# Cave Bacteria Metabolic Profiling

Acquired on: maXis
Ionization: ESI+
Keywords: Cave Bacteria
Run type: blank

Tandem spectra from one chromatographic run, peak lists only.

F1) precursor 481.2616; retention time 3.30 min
M/Z	RA
481.2591	100
479.2446	5
478.3085	6
477.2092	5
476.8098	6
462.4354	9
461.4185	6
421.8397	7
400.2045	6
363.1758	6
328.8310	5
327.0769	6
314.9020	5
307.2417	6
299.1461	5
297.8170	5
292.8671	8
284.8133	8
281.8188	5
275.0821	5
274.9239	5
255.1481	6
249.1101	6
242.8549	10
237.0460	6
228.1336	5
225.1381	6
219.1388	5
207.1143	7
202.8963	5
200.9953	5
186.1154	6
184.8880	9
172.0955	7
161.0413	8
146.0765	5

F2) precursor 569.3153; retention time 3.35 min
M/Z	RA
569.3163	100
524.9316	8
512.6214	6
501.9793	8
468.2762	8
438.9534	7
437.2060	7
402.9095	8
378.9650	8
378.7638	6
368.8294	6
365.8653	8
363.1556	9
362.1524	6
357.7513	8
347.2050	8
344.7795	8
326.9631	7
314.9094	7
312.3326	12
311.3006	8
284.2899	8
283.1253	7
275.9501	9
266.8272	7
264.9698	10
260.8925	9
254.0969	8
240.0765	6
225.0101	9
217.0284	7
201.1251	8
173.1079	8
162.9060	6
158.9621	10
123.1166	8

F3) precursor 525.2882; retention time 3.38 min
M/Z	RA
525.2889	100
523.1021	5
522.6430	7
522.5777	4
522.3295	4
495.0244	4
450.0379	5
403.9234	5
359.1436	5
337.1622	6
337.1385	5
330.0723	4
326.1835	5
320.0378	6
316.2264	5
297.8343	4
295.1474	6
293.9466	5
287.1531	5
278.9531	6
262.8578	4
254.8752	5
252.8819	4
251.0879	5
249.1102	4
243.9480	6
231.9808	5
212.1104	5
212.0901	4
211.1416	5
191.0054	5
184.8887	7
166.1798	4
155.0095	5
146.9114	5
125.1319	5

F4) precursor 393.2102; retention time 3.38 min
M/Z	RA
393.2100	100
390.2463	7
347.2382	7
337.3784	9
334.1113	9
331.2144	7
321.8183	9
320.1658	6
306.3680	8
276.1316	8
265.1024	7
249.0193	7
242.2001	6
241.0754	8
229.0711	6
221.0824	8
219.8810	7
210.8760	7
203.0208	9
201.0066	9
200.0214	10
199.0359	9
189.0326	7
186.8851	7
171.9668	9
171.0452	8
170.9953	7
170.0562	8
168.0119	6
158.9946	7
156.9957	7
150.0189	7
144.9807	7
116.9645	8
100.9566	8
85.0010	8

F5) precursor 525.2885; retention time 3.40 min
M/Z	RA
525.2891	100
523.2720	10
522.5948	7
521.2941	10
519.0907	9
487.9557	8
459.3373	7
442.1281	8
436.7776	7
410.7717	7
399.7951	8
399.7434	7
360.0670	7
343.7907	8
340.1626	8
323.1711	7
312.8173	8
304.1313	7
301.1470	8
276.8653	8
268.1143	7
264.8694	8
262.8835	8
258.7999	7
254.8696	7
254.0919	7
252.8766	7
204.0589	8
185.1175	7
184.8864	7
175.0064	7
172.0945	8
162.9034	7
117.9598	8
113.9953	7
95.0827	8

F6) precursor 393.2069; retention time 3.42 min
M/Z	RA
393.2079	100
391.3111	9
355.2177	8
344.7866	8
321.8325	7
302.8431	7
296.7854	7
292.0852	8
284.1060	10
269.0819	7
259.0846	7
247.0657	7
246.8907	7
225.1202	9
217.0282	7
207.1172	7
203.1003	7
203.0663	8
199.0251	7
194.1473	8
188.0941	8
184.9877	8
177.0041	7
174.9917	15
173.0069	7
172.0941	7
167.0393	7
167.0034	7
163.1546	8
160.9758	18
158.9972	12
155.0193	9
146.9981	9
126.9999	8
125.0451	7
98.9633	10

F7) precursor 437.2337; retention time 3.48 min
M/Z	RA
437.2372	100
373.7618	6
371.1608	7
368.8781	6
365.7959	6
362.3104	7
358.1791	6
357.7654	6
348.7801	7
334.8376	5
315.1591	6
311.1420	5
309.7970	6
293.9166	7
275.0981	7
261.8945	6
252.1023	8
237.8910	5
229.1431	7
220.0250	5
210.1343	6
187.1103	7
184.8954	6
174.9851	6
173.0080	6
170.9149	6
166.9645	5
156.0081	6
149.0325	7
141.9827	6
136.8847	6
126.0985	6
124.1197	7
122.9862	6
117.9855	7
90.9760	6

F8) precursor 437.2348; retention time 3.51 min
M/Z	RA
437.2343	100
421.1984	7
403.8189	8
349.1738	7
339.8065	8
335.0488	8
333.1776	9
327.8328	9
309.2201	8
303.0329	8
295.8098	8
293.7416	10
286.9472	10
281.8585	7
256.0376	9
250.9989	9
240.8713	9
240.0822	8
220.8633	8
215.0062	9
214.8634	11
212.8924	10
212.0862	9
209.1328	7
203.0320	8
199.0972	11
198.1279	10
192.0119	9
185.0117	13
184.9887	8
184.8910	9
183.0405	9
177.0501	8
173.0100	11
172.0942	11
130.0872	9

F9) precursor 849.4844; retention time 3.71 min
M/Z	RA
834.9662	7
790.4069	5
751.6675	7
748.9885	7
674.1998	5
664.5978	5
635.9547	5
538.7577	6
521.4583	5
515.2264	6
464.7344	6
435.2595	12
416.7159	6
370.1899	5
347.1349	6
336.9408	5
312.0483	5
301.2647	6
301.2130	5
300.2646	23
299.2576	100
294.9497	6
278.9335	7
270.9736	6
243.2348	6
242.8536	6
227.8008	6
219.1009	7
212.0961	7
186.0927	7
158.9697	7
155.0085	7
140.0663	6
107.0622	5
66.0206	7
57.9358	5

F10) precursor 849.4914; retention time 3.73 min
M/Z	RA
737.5427	8
732.4178	9
679.0289	8
661.8384	8
661.8026	7
640.7004	8
618.5156	6
614.5571	7
567.0522	7
559.5227	7
547.6760	7
516.0613	6
458.8097	6
446.7845	6
438.9785	7
435.2474	16
372.8373	8
328.8062	7
302.9091	7
301.2756	6
300.2586	37
299.2584	100
298.9677	7
279.2854	8
275.0231	6
266.9279	8
255.1072	7
247.0597	9
234.0626	8
233.1269	6
204.1018	8
191.0798	8
191.0193	7
187.1680	7
175.0356	9
146.0190	7

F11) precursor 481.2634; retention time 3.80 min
M/Z	RA
481.2614	100
477.3790	11
412.2034	7
402.7140	8
390.3643	10
387.8235	7
377.7586	7
361.7402	9
361.0298	8
360.1578	7
351.0678	9
340.7717	8
336.1617	8
334.7559	8
331.2146	8
321.0450	9
318.8477	8
316.7675	8
297.8790	9
285.0417	8
282.9648	8
275.1054	9
273.8671	7
272.9041	7
264.1583	8
254.0993	12
225.1562	8
218.9683	8
211.1359	10
199.1762	8
194.9987	7
188.0746	8
173.1000	8
172.0950	16
135.1140	10
107.0457	9

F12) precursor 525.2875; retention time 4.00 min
M/Z	RA
525.2845	100
468.7408	15
458.2731	10
443.8018	11
438.8700	10
435.2379	10
434.7450	11
410.2201	16
395.7475	11
394.2700	12
385.1738	11
372.3153	13
361.1997	13
359.2040	12
355.2043	12
339.0309	10
330.1410	12
327.8227	17
321.2302	11
318.7891	15
282.8711	11
273.8046	10
255.0911	10
238.0603	11
223.9379	11
214.9104	10
213.0495	10
208.7712	10
192.9141	12
190.8737	21
177.1113	12
176.8839	10
170.0588	18
160.9632	10
128.0595	11
120.0786	10

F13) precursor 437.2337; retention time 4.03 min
M/Z	RA
437.2339	100
430.2962	9
413.6695	9
401.2751	8
395.6880	8
389.7831	8
386.2650	9
379.1815	10
370.8361	9
365.1924	12
355.1915	15
352.8353	10
349.9512	11
348.8550	10
340.4230	8
336.8077	9
330.3215	9
326.8264	8
325.8326	15
310.7780	9
283.9360	9
268.8538	9
256.7383	9
244.8616	8
240.0862	8
238.9166	11
227.0391	10
226.0488	10
224.9115	10
195.1013	9
187.0835	8
184.9985	9
174.8671	10
166.0389	8
145.0309	9
141.9640	12

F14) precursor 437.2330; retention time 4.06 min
M/Z	RA
437.2367	100
421.4684	11
404.7948	9
393.6977	11
391.8304	11
390.3051	8
368.7910	8
347.7718	10
331.9202	9
327.1619	9
325.7815	9
310.8026	9
308.1428	10
298.7578	8
294.1715	8
290.7890	9
290.2638	11
277.8055	10
277.0936	8
262.9931	8
252.9209	9
250.0837	8
233.1570	8
228.9330	9
215.0094	9
201.8671	10
199.0246	8
196.0632	8
190.8598	9
174.9670	10
168.1304	10
164.9189	9
161.0565	9
160.9717	9
159.0873	16
119.9544	9

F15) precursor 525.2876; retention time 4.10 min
M/Z	RA
525.2870	100
523.2567	8
501.9211	7
478.2521	7
469.2916	8
465.1153	9
460.1983	7
459.1323	11
446.9479	7
445.7678	7
432.3025	7
398.8060	8
380.3164	8
376.9804	8
365.8232	9
340.8522	8
315.9966	9
315.2021	8
314.2093	8
297.0046	9
283.7744	7
277.1168	7
270.1362	7
249.1165	7
242.2124	7
232.9142	8
227.1349	10
216.1068	7
211.9396	7
204.0164	7
186.1195	7
184.0966	8
170.9880	7
144.0511	8
130.0535	8
120.0821	9

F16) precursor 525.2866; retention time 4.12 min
M/Z	RA
525.2870	100
477.0616	11
466.7928	12
465.9257	13
465.0122	13
422.7343	10
419.3773	11
406.2798	10
387.0875	13
353.8402	10
344.2847	11
339.8730	11
336.8746	11
335.1656	18
329.7977	11
316.0530	12
295.1848	16
289.1100	10
289.0762	11
287.9620	18
264.9761	10
261.9367	12
254.1472	10
251.7935	11
240.0885	10
236.9083	10
236.7339	10
230.8800	10
225.0456	10
206.0143	10
199.1424	12
190.8667	11
182.9010	11
172.1231	10
172.1037	11
168.9252	10

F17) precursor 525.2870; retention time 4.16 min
M/Z	RA
525.2859	100
501.4664	9
474.7439	9
464.7376	8
462.1743	8
454.1201	9
446.2890	10
426.2191	9
416.2971	9
414.3121	8
400.6815	9
396.8787	10
380.2928	9
362.8558	10
345.3291	8
343.8715	10
311.1984	9
304.8559	9
278.9826	10
276.9795	9
268.8710	8
260.8535	8
256.2274	8
250.9409	9
232.9311	12
228.8966	15
225.0985	8
214.9198	14
210.9104	8
195.1566	9
178.9730	9
176.8942	8
176.0835	9
160.9201	8
108.9874	9
102.8548	10

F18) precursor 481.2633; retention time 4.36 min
M/Z	RA
481.2624	100
473.9188	11
441.1233	13
439.9112	10
436.8397	9
433.1747	10
430.3432	9
422.3990	10
419.3405	10
407.2017	10
386.9427	10
344.3473	10
321.8669	10
311.0783	22
272.1621	9
260.0452	9
255.1131	10
253.0556	10
250.9477	11
248.8998	13
243.0018	9
234.1413	9
233.0809	10
232.9277	13
230.8881	20
224.9385	10
217.9104	9
214.9162	15
200.0241	10
192.9056	10
174.9012	11
172.0960	14
158.0884	11
156.8876	9
147.0776	10
143.1149	18

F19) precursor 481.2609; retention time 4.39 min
M/Z	RA
481.2616	100
476.1200	9
445.2097	10
441.1268	8
437.8127	9
433.8744	11
421.7989	10
409.8174	9
408.2937	9
402.0521	8
398.7941	8
389.1239	10
387.1111	10
384.8031	8
380.9524	8
376.8548	11
368.8444	14
354.9367	9
336.1053	9
332.2063	9
320.3186	9
311.8758	9
310.8691	9
309.0912	10
308.1867	9
296.9052	8
277.0340	12
248.9042	17
243.9324	9
232.9304	8
214.9249	8
212.9304	9
188.9396	9
158.9820	8
148.0653	9
127.1052	8

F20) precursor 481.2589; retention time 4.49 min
M/Z	RA
481.2628	100
476.5403	13
475.3009	13
458.7873	15
444.2911	18
426.3627	13
418.9537	15
410.7873	14
393.1649	13
362.0231	14
361.2822	15
350.3859	13
342.2331	13
328.9424	13
322.9135	15
321.8392	14
318.8223	15
315.9220	14
314.2037	14
300.0782	17
293.1696	14
284.9271	13
284.8835	16
266.9155	20
214.9363	13
214.8926	15
212.0030	14
211.1407	13
178.0593	14
172.1125	16
158.0869	15
156.8037	13
148.0651	16
129.1016	22
124.1109	15
96.0835	16

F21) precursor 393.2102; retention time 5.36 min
M/Z	RA
393.2094	100
365.2012	10
360.1424	8
347.1782	10
344.8604	9
335.1911	7
329.1793	11
327.1688	19
327.0455	8
325.1453	8
312.1672	10
312.0688	8
311.1658	12
310.1475	13
309.1457	10
307.1359	9
305.1200	8
281.1418	7
280.0064	7
271.1662	7
265.0715	8
239.0640	7
219.0240	7
207.1343	7
206.9398	8
179.0449	11
168.9639	9
167.0551	7
155.9860	7
151.0456	7
149.0279	10
144.1035	7
138.0853	7
129.1013	13
110.0735	7
102.0601	8

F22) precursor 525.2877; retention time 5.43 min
M/Z	RA
525.2884	100
523.5752	1
522.1298	1
509.0047	1
507.8842	1
486.6659	2
482.2949	1
472.5270	1
458.7327	2
454.9387	1
421.1625	1
417.2188	1
409.7814	1
392.4091	1
386.2435	1
381.1311	1
363.0721	1
361.1695	2
337.6779	2
330.0670	1
319.7854	1
310.9955	1
303.0750	1
295.1851	1
288.0195	2
231.9778	1
217.8754	1
215.1698	2
213.0117	1
185.9325	1
174.8803	1
172.0955	3
159.0823	1
152.1005	1
129.1001	2
120.0829	1

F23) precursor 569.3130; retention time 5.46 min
M/Z	RA
569.3136	100
547.5169	4
535.2374	4
533.3582	3
511.1771	3
505.2574	3
487.4858	3
485.5084	4
478.2779	3
473.4517	4
463.3291	3
462.7986	3
451.3204	3
422.9958	5
417.9740	4
397.0928	3
396.8458	3
330.9755	3
309.1715	4
307.1128	5
304.8665	3
297.0593	4
285.1376	3
277.2225	4
258.7614	4
257.1587	3
250.1308	4
247.0468	4
238.7967	3
230.1496	3
208.0163	3
207.1056	4
205.0141	3
202.1184	4
196.0185	3
193.9506	4

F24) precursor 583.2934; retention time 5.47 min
M/Z	RA
583.2915	100
554.2586	12
548.9039	11
540.2665	11
535.7894	12
525.2851	22
523.8249	11
493.7512	11
492.5063	12
477.3090	12
470.9895	10
459.5501	15
448.2261	12
435.6772	12
427.7104	10
420.2814	12
418.3683	11
410.4855	11
405.0025	10
400.9802	13
345.8947	13
341.2301	11
312.7082	11
300.8847	11
300.1198	10
285.0213	12
237.0918	11
207.0370	14
178.1205	13
172.1309	10
172.0970	17
145.0979	11
133.0629	10
132.9666	11
132.1039	12
127.0805	11

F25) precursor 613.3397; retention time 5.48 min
M/Z	RA
613.3386	100
606.3494	9
602.7717	9
587.9738	10
568.2592	10
532.0231	9
516.5183	11
492.9565	9
468.5338	9
459.5076	8
452.1993	8
436.0383	9
431.9924	10
426.5190	8
424.1290	9
398.8376	8
396.1071	8
373.8969	8
370.1472	9
347.1750	7
346.8899	9
331.0949	9
322.1962	7
300.9261	8
293.9123	8
275.1282	9
262.9318	9
237.1378	8
197.1305	8
175.1147	8
170.1494	9
157.1326	9
143.1245	9
130.0557	8
129.1008	9
85.9695	8

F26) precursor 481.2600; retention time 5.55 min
M/Z	RA
481.2603	100
467.0298	13
427.6617	12
423.7899	10
412.3812	14
408.8647	13
387.9176	11
373.7130	12
370.9245	10
362.3455	12
352.7796	13
329.9642	10
326.2663	10
310.8730	11
305.6728	12
294.0457	17
293.9264	14
282.1931	10
280.9422	12
277.0277	13
256.1051	11
235.1282	11
223.1059	18
214.9193	13
186.1170	12
177.1193	11
172.1011	19
167.0935	10
162.1002	13
159.0874	10
151.0947	10
150.0555	12
148.0582	10
140.0663	10
130.0698	12
86.0231	10

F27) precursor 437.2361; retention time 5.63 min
M/Z	RA
437.2368	100
426.1991	13
414.1912	11
398.1275	11
397.1762	11
392.2200	13
341.2355	12
325.9322	12
324.7920	12
320.9808	11
319.1955	11
301.0797	10
294.8981	12
290.8669	12
288.9716	14
281.0386	11
267.0316	10
257.7585	10
252.1438	11
227.0900	11
219.1389	10
198.9377	11
195.0819	10
187.9627	11
186.1087	10
176.1232	11
173.0973	12
171.0322	13
160.0767	11
159.0848	10
158.0810	15
155.0020	10
141.0017	11
136.0745	10
125.8400	11
113.9847	12

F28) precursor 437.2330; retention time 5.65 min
M/Z	RA
437.2336	100
420.0170	15
418.1329	12
397.7272	12
390.7138	12
377.9672	12
377.3027	11
373.3900	12
366.0325	11
363.4472	12
350.9411	13
336.9916	12
328.0206	12
325.8318	11
305.0681	11
295.9369	12
276.8555	11
265.1368	11
261.0273	13
251.9987	11
245.0670	12
232.9022	11
215.0241	14
210.0196	11
195.0708	11
183.0786	11
172.1311	17
172.0926	11
167.1190	11
165.1028	12
159.0873	16
156.8911	11
152.0343	11
149.0903	13
132.9942	11
122.9380	14

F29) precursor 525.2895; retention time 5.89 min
M/Z	RA
525.2874	100
505.9016	10
502.2375	11
483.1422	18
453.2867	10
418.2021	9
407.3506	11
403.9595	9
357.0373	10
342.1675	11
329.4082	11
302.1239	10
301.0454	10
299.1566	14
297.9510	10
295.1031	10
287.1128	9
285.1089	10
273.0519	11
267.1324	10
258.0619	10
257.2249	24
239.0704	10
227.9146	10
215.1524	10
215.0853	10
210.8587	12
202.0451	11
200.1368	11
187.2277	10
172.0934	19
159.0899	11
158.0811	13
143.0842	14
142.0872	13
131.0483	10

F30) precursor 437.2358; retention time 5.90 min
M/Z	RA
437.2365	100
435.1965	8
421.1261	10
419.1538	8
392.1612	9
389.3124	9
378.9843	9
377.1908	9
374.8703	8
357.1949	8
356.2232	8
331.0468	9
328.8420	8
321.0237	12
312.8527	9
297.0596	10
274.9307	9
243.1416	8
240.0818	10
229.0173	8
219.0772	8
210.0311	8
201.0461	8
188.9834	9
181.9882	11
172.0954	17
171.0609	8
158.0986	9
156.0805	8
150.0701	9
143.1198	9
138.0900	9
130.0853	8
128.9835	9
118.9269	8
100.8828	9

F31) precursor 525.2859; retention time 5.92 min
M/Z	RA
525.2858	100
521.3076	9
461.2145	8
443.3493	7
421.1744	9
398.2384	7
384.1599	8
352.9621	8
334.9764	9
333.0981	7
321.1623	9
319.2522	7
311.1951	9
305.7175	7
299.0876	7
299.0188	7
276.9777	8
254.0919	7
244.0566	8
241.2574	9
239.1255	7
222.9749	9
220.9256	7
216.0783	10
215.1084	8
197.1334	7
176.8864	7
172.1257	9
172.1075	8
169.0957	9
165.0644	8
158.0784	7
139.0845	9
138.0876	7
136.9361	9
93.9734	10

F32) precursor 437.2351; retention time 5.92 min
M/Z	RA
437.2362	100
434.3548	8
415.1261	7
412.7884	9
395.1464	8
350.1221	8
345.2776	8
341.1751	7
335.3767	11
330.9740	8
328.1356	7
313.8799	9
313.0704	9
303.8955	11
301.0814	8
282.0624	7
271.9425	7
253.1580	10
246.1073	7
244.1094	7
227.1378	7
225.0814	7
212.1768	7
203.0606	10
202.0704	8
199.0021	7
173.0972	10
172.9090	8
172.0967	18
167.0778	9
128.0077	10
125.9983	9
117.0849	8
116.0740	7
110.0729	12
100.9187	8

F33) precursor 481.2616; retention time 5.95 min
M/Z	RA
481.2602	100
413.9727	7
398.9767	10
393.9461	7
387.0250	8
376.1104	8
360.8746	8
350.8739	10
349.0889	9
348.1907	9
343.1166	9
329.1230	8
319.0533	7
304.9916	9
294.0726	8
284.9979	9
273.9557	8
268.9547	8
265.2156	10
256.0729	7
226.1521	8
220.0815	9
219.1123	7
215.9928	8
213.1161	8
212.0842	8
211.1618	8
205.1223	8
192.0673	8
173.1208	7
172.1336	9
172.0553	10
159.0070	8
158.0809	9
141.1195	8
136.0860	7

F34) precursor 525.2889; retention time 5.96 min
M/Z	RA
525.2865	100
521.7117	9
500.3146	8
485.1987	8
478.1129	9
430.0157	9
428.3150	8
413.1076	9
390.1676	8
388.1912	11
349.0220	8
332.6811	9
323.0818	9
309.1017	8
303.1614	8
301.0986	8
299.1220	9
296.9806	9
289.1033	7
284.1395	9
279.0028	9
269.0939	13
256.2225	12
254.0951	10
254.0444	11
231.0915	9
197.1291	8
192.0563	9
188.1028	10
186.1113	8
170.0846	8
164.9163	8
141.0630	8
111.0811	8
109.1038	11
51.0071	8

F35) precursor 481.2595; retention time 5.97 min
M/Z	RA
481.2612	100
478.8694	9
432.9763	8
403.2164	10
394.2578	10
388.2812	9
382.0044	10
377.0901	8
371.7859	10
367.0369	8
362.9279	8
362.1936	8
336.1380	8
307.1755	8
291.1652	8
278.9164	8
268.9644	11
266.8951	10
259.0269	9
254.0950	8
251.1630	9
248.1040	7
243.9292	8
240.1071	8
235.0913	8
213.0464	10
197.0468	7
196.9882	9
196.0241	9
195.9963	8
194.0808	9
186.1140	8
172.0998	16
172.0784	8
171.1335	11
138.0595	8

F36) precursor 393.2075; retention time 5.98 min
M/Z	RA
393.2081	100
391.1930	15
361.9629	12
350.9818	9
347.8420	11
346.2053	9
329.1818	18
329.0869	9
324.1330	9
316.0989	11
314.0665	12
310.1124	11
309.1493	11
286.1029	9
285.1724	11
276.9678	9
256.1301	9
253.9144	9
251.8786	10
238.0815	10
229.0652	10
205.1279	9
201.9941	11
198.8703	11
185.1174	13
184.1154	9
182.0470	10
179.0183	9
177.0556	10
167.0136	11
159.9760	9
156.1127	10
149.0257	10
127.0043	10
106.0709	11
100.0340	12

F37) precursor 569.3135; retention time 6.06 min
M/Z	RA
569.3170	100
567.3038	8
533.6167	8
531.9374	11
446.7849	10
436.2262	10
426.0049	8
414.2487	8
395.1039	10
390.9581	8
384.9092	10
380.1793	10
369.8958	13
366.1396	8
340.1523	8
337.1235	10
327.1182	10
321.0740	10
303.1517	9
299.9071	8
296.9230	8
254.1066	9
249.1076	9
247.0256	8
243.1016	11
223.0259	9
219.9846	12
202.9931	10
189.0439	10
181.9027	11
173.0977	9
158.0763	11
150.9849	9
130.1127	11
112.8798	8
110.0696	11

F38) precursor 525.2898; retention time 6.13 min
M/Z	RA
525.2881	100
523.2770	7
491.2774	6
480.3286	6
448.3575	6
443.9866	7
441.0261	6
424.0112	9
404.4595	8
401.9409	6
388.2036	7
380.7203	6
337.1306	7
336.6965	7
331.1389	6
311.1185	8
306.1422	6
303.1654	7
303.0131	7
299.2463	6
295.1240	7
291.9396	7
289.0666	6
279.1427	7
269.1052	7
242.9094	6
224.1255	7
221.0176	8
203.1120	7
199.0334	8
193.1187	7
181.0564	7
175.0541	6
172.0986	6
152.0565	6
100.0779	8

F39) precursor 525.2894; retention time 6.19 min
M/Z	RA
525.2883	100
487.2237	7
480.1894	7
479.3665	9
473.2236	8
457.8185	10
430.9735	8
351.9291	7
348.1098	8
338.2120	8
323.1646	12
305.2040	7
305.0929	9
305.0616	7
303.1571	9
301.1441	9
295.1513	15
285.1059	8
284.2171	7
281.1424	9
274.2558	10
267.1328	7
261.1240	7
248.1422	9
243.1109	10
240.0869	9
235.0583	8
221.0000	7
210.9658	7
197.1282	8
186.1117	9
162.9950	8
136.0585	9
130.0537	11
128.9543	8
126.9419	8

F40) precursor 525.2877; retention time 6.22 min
M/Z	RA
525.2894	100
523.4805	13
476.1731	7
434.2150	7
432.8160	8
404.8276	9
352.9256	10
349.9630	8
333.0844	7
328.6660	7
324.3092	8
315.1745	7
314.0392	8
309.1199	9
301.9933	7
301.1479	8
299.0952	7
293.2114	7
286.0902	8
285.1294	8
277.2266	7
268.1165	7
263.0517	7
256.2294	8
246.9163	7
243.9330	8
242.2130	8
215.0565	7
211.1420	10
204.0423	10
201.0126	7
200.0977	8
172.0997	13
151.0704	8
120.9844	7
120.0831	8
